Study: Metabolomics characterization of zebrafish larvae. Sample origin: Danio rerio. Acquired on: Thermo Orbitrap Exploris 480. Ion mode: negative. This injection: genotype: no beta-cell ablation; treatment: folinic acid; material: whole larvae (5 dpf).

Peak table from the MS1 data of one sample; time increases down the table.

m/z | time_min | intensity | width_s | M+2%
275.104 | 3.05 | 6.1e4 | 14 | -
371.044 | 3.06 | 6.3e4 | 16 | -
277.156 | 3.08 | 2.7e5 | 6 | -
273.128 | 3.10 | 5.3e5 | 23 | -
861.549 | 3.10 | 3.0e5 | 23 | -
888.565 | 3.10 | 1.1e5 | 29 | -
87.009 | 3.11 | 3.6e5 | 25 | -
141.019 | 3.11 | 3.3e5 | 13 | -
229.029 | 3.12 | 7.8e4 | 17 | -
117.056 | 3.13 | 5.7e5 | 6 | -
85.030 | 3.13 | 4.1e5 | 6 | -
94.981 | 3.13 | 2.6e5 | 4 | -
144.923 | 3.13 | 9.8e4 | 32 | -
164.035 | 3.14 | 8.3e4 | 25 | -
240.871 | 3.14 | 6.2e4 | 31 | -
862.557 | 3.15 | 2.7e5 | 28 | -
284.934 | 3.15 | 9.1e4 | 28 | -
371.026 | 3.16 | 5.8e4 | 27 | -
160.935 | 3.18 | 8.1e4 | 40 | -
79.030 | 3.21 | 3.2e5 | 5 | -
151.040 | 3.21 | 1.3e5 | 38 | -
117.929 | 3.21 | 1.1e5 | 40 | -
87.045 | 3.21 | 9.1e4 | 8 | -
172.958 | 3.24 | 7.4e4 | 39 | -
97.029 | 3.26 | 2.1e5 | 6 | -
280.997 | 3.26 | 1.5e5 | 17 | -
830.611 | 3.26 | 1.1e5 | 36 | -
85.030 | 3.27 | 4.4e5 | 10 | -
170.997 | 3.27 | 4.3e5 | 20 | -
299.008 | 3.27 | 3.8e5 | 17 | -
280.031 | 3.27 | 2.4e5 | 29 | -
190.055 | 3.27 | 2.4e5 | 31 | -
331.035 | 3.27 | 2.1e5 | 17 | -
863.563 | 3.27 | 1.7e5 | 31 | -
348.076 | 3.27 | 8.5e4 | 18 | -
179.038 | 3.27 | 8.2e4 | 43 | -
137.986 | 3.27 | 7.0e4 | 50 | -
119.017 | 3.27 | 5.6e4 | 40 | -
321.083 | 3.28 | 8.3e4 | 27 | -
79.030 | 3.29 | 3.4e5 | 3 | -
97.029 | 3.29 | 2.1e5 | 5 | -
403.070 | 3.29 | 6.4e4 | 27 | -
215.020 | 3.30 | 3.8e5 | 96 | -
829.608 | 3.30 | 2.1e5 | 36 | -
832.608 | 3.30 | 1.1e5 | 32 | -
308.062 | 3.30 | 1.1e5 | 27 | -
298.042 | 3.31 | 1.4e5 | 32 | -
165.023 | 3.31 | 1.1e5 | 33 | -
173.082 | 3.31 | 6.0e4 | 37 | -
335.099 | 3.31 | 5.9e4 | 25 | -
137.044 | 3.31 | 5.6e4 | 19 | -
313.024 | 3.34 | 9.4e4 | 16 | -
187.013 | 3.35 | 6.0e4 | 42 | -
228.945 | 3.36 | 7.7e4 | 24 | -
99.009 | 3.37 | 2.4e5 | 23 | -
775.550 | 3.37 | 1.1e5 | 25 | -
320.956 | 3.37 | 8.6e4 | 29 | -
421.081 | 3.38 | 8.2e4 | 34 | -
846.623 | 3.38 | 7.2e4 | 24 | -
79.030 | 3.40 | 3.6e5 | 12 | -
132.047 | 3.40 | 2.1e5 | 19 | -
105.038 | 3.40 | 7.3e4 | 28 | -
776.553 | 3.40 | 5.6e4 | 21 | -
265.075 | 3.43 | 1.6e5 | 31 | -
352.013 | 3.43 | 8.2e4 | 27 | -
833.610 | 3.43 | 7.4e4 | 27 | -
85.030 | 3.44 | 4.8e5 | 13 | -
788.545 | 3.44 | 3.0e5 | 25 | -
199.025 | 3.44 | 2.1e5 | 38 | -
260.041 | 3.44 | 1.0e5 | 24 | -
613.333 | 3.44 | 1.0e5 | 10 | -
99.009 | 3.45 | 3.5e5 | 5 | -
311.296 | 3.45 | 1.7e5 | 13 | -
197.032 | 3.45 | 1.1e5 | 27 | -
323.019 | 3.45 | 6.5e4 | 24 | -
162.982 | 3.45 | 6.3e4 | 38 | -
566.346 | 3.46 | 1.7e5 | 11 | -
610.334 | 3.46 | 1.7e5 | 14 | -
106.041 | 3.47 | 1.8e5 | 34 | -
248.060 | 3.48 | 7.3e4 | 23 | -
864.570 | 3.48 | 7.3e4 | 29 | -
99.009 | 3.50 | 4.6e5 | 5 | -
130.957 | 3.50 | 2.2e5 | 4 | -
153.869 | 3.50 | 1.4e5 | 16 | -
563.347 | 3.51 | 4.0e5 | 21 | -
626.346 | 3.51 | 2.0e5 | 14 | -
789.548 | 3.51 | 1.8e5 | 20 | -
155.866 | 3.51 | 1.1e5 | 5 | -
611.344 | 3.51 | 7.8e4 | 14 | -
893.545 | 3.51 | 5.8e4 | 18 | -
744.555 | 3.51 | 5.7e4 | 41 | -
149.995 | 3.51 | 5.7e4 | 48 | -
117.056 | 3.52 | 6.1e5 | 10 | -
211.061 | 3.52 | 2.2e5 | 65 | -
221.030 | 3.52 | 1.4e5 | 16 | -
216.024 | 3.52 | 8.5e4 | 15 | -
135.895 | 3.53 | 3.1e5 | 25 | -
132.900 | 3.53 | 1.6e5 | 18 | -
117.019 | 3.54 | 1.3e5 | 27 | -
580.362 | 3.54 | 9.7e4 | 16 | -
261.137 | 3.54 | 9.7e4 | 14 | -
254.093 | 3.54 | 7.4e4 | 18 | -
217.028 | 3.54 | 6.2e4 | 37 | -
295.052 | 3.55 | 6.4e4 | 12 | -
337.311 | 3.55 | 5.5e4 | 15 | -
85.029 | 3.56 | 4.0e5 | 3 | -
222.983 | 3.56 | 1.4e5 | 17 | -
289.068 | 3.56 | 8.2e4 | 16 | -
220.986 | 3.57 | 4.1e5 | 27 | -
293.055 | 3.57 | 1.8e5 | 17 | -
166.018 | 3.57 | 1.4e5 | 11 | -
605.300 | 3.57 | 1.2e5 | 12 | -
342.109 | 3.57 | 1.2e5 | 12 | -
192.067 | 3.57 | 9.0e4 | 16 | -
315.075 | 3.57 | 7.4e4 | 11 | -
332.059 | 3.57 | 7.0e4 | 4 | -
79.030 | 3.59 | 4.7e5 | 16 | -
268.023 | 3.59 | 1.1e5 | 14 | -
224.082 | 3.59 | 8.3e4 | 20 | -
251.081 | 3.59 | 6.1e4 | 16 | -
220.971 | 3.59 | 5.6e4 | 17 | -
258.054 | 3.60 | 4.9e5 | 20 | -
191.020 | 3.60 | 4.9e5 | 39 | -
92.928 | 3.60 | 4.4e5 | 8 | -
88.004 | 3.60 | 4.2e5 | 16 | -
130.957 | 3.60 | 3.2e5 | 26 | -
214.028 | 3.60 | 2.0e5 | 17 | -
167.837 | 3.60 | 1.6e5 | 12 | -
279.039 | 3.60 | 8.0e4 | 10 | -
274.023 | 3.60 | 5.8e4 | 17 | -
232.801 | 3.60 | 5.6e4 | 5 | -
132.954 | 3.61 | 1.2e5 | 50 | -
224.999 | 3.61 | 7.0e4 | 16 | -
782.477 | 3.61 | 6.8e4 | 14 | -
108.902 | 3.61 | 6.3e4 | 16 | -
175.001 | 3.62 | 1.2e5 | 48 | -
141.019 | 3.63 | 5.2e5 | 49 | -
94.925 | 3.63 | 4.0e5 | 18 | -
269.007 | 3.63 | 3.1e5 | 20 | -
201.004 | 3.63 | 2.2e5 | 33 | -
169.834 | 3.63 | 2.0e5 | 12 | -
260.051 | 3.63 | 1.9e5 | 20 | -
218.970 | 3.63 | 1.5e5 | 18 | -
137.892 | 3.63 | 1.2e5 | 27 | -
100.934 | 3.63 | 1.1e5 | 9 | -
236.981 | 3.63 | 1.1e5 | 14 | -
96.922 | 3.63 | 8.2e4 | 16 | -
222.063 | 3.63 | 8.1e4 | 18 | -
144.923 | 3.63 | 8.0e4 | 12 | -
250.996 | 3.63 | 6.9e4 | 20 | -
132.946 | 3.63 | 6.6e4 | 27 | -
822.578 | 3.64 | 3.1e5 | 35 | -
860.500 | 3.64 | 2.2e5 | 12 | -
374.222 | 3.64 | 2.2e5 | 15 | 29
208.935 | 3.64 | 2.0e5 | 31 | -
223.002 | 3.64 | 1.9e5 | 29 | -
234.063 | 3.64 | 1.6e5 | 24 | -
194.906 | 3.64 | 1.5e5 | 14 | -
185.004 | 3.64 | 1.5e5 | 35 | -
180.067 | 3.64 | 1.4e5 | 17 | -
134.865 | 3.64 | 1.2e5 | 33 | -
177.860 | 3.64 | 1.2e5 | 34 | -
377.084 | 3.64 | 1.1e5 | 18 | -
564.352 | 3.64 | 1.0e5 | 20 | -
178.859 | 3.64 | 9.3e4 | 35 | -
582.334 | 3.64 | 9.2e4 | 5 | -
254.045 | 3.64 | 8.4e4 | 19 | -
171.831 | 3.64 | 7.8e4 | 12 | -
514.307 | 3.64 | 6.3e4 | 10 | -
558.313 | 3.65 | 5.7e5 | 7 | -
372.304 | 3.65 | 3.8e5 | 16 | -
129.019 | 3.65 | 2.2e5 | 40 | -
576.286 | 3.65 | 1.8e5 | 13 | -
525.282 | 3.65 | 1.6e5 | 18 | -
591.378 | 3.65 | 8.3e4 | 8 | -
526.293 | 3.65 | 6.2e4 | 16 | -
157.014 | 3.65 | 6.0e4 | 29 | -
95.014 | 3.67 | 6.8e4 | 34 | -
450.299 | 3.67 | 6.0e4 | 10 | -
117.027 | 3.68 | 3.2e5 | 3 | -
210.932 | 3.71 | 1.0e5 | 23 | -
568.362 | 3.71 | 6.8e4 | 8 | -
584.349 | 3.72 | 4.4e5 | 10 | 37
464.315 | 3.72 | 1.2e5 | 10 | -
823.582 | 3.72 | 1.2e5 | 36 | -
374.301 | 3.72 | 1.2e5 | 16 | -
578.282 | 3.72 | 5.6e4 | 16 | -
554.302 | 3.73 | 5.6e5 | 16 | -
524.278 | 3.73 | 4.9e5 | 19 | -
183.007 | 3.73 | 3.4e5 | 33 | -
257.049 | 3.73 | 8.5e4 | 10 | -
542.302 | 3.73 | 6.6e4 | 14 | -
582.377 | 3.73 | 6.5e4 | 8 | -
215.129 | 3.74 | 3.1e5 | 11 | -
85.030 | 3.74 | 3.1e5 | 94 | -
102.010 | 3.74 | 2.6e5 | 97 | -
565.362 | 3.74 | 2.3e5 | 7 | -
174.861 | 3.74 | 1.0e5 | 35 | -
277.060 | 3.74 | 1.0e5 | 24 | -
176.859 | 3.74 | 9.0e4 | 18 | -
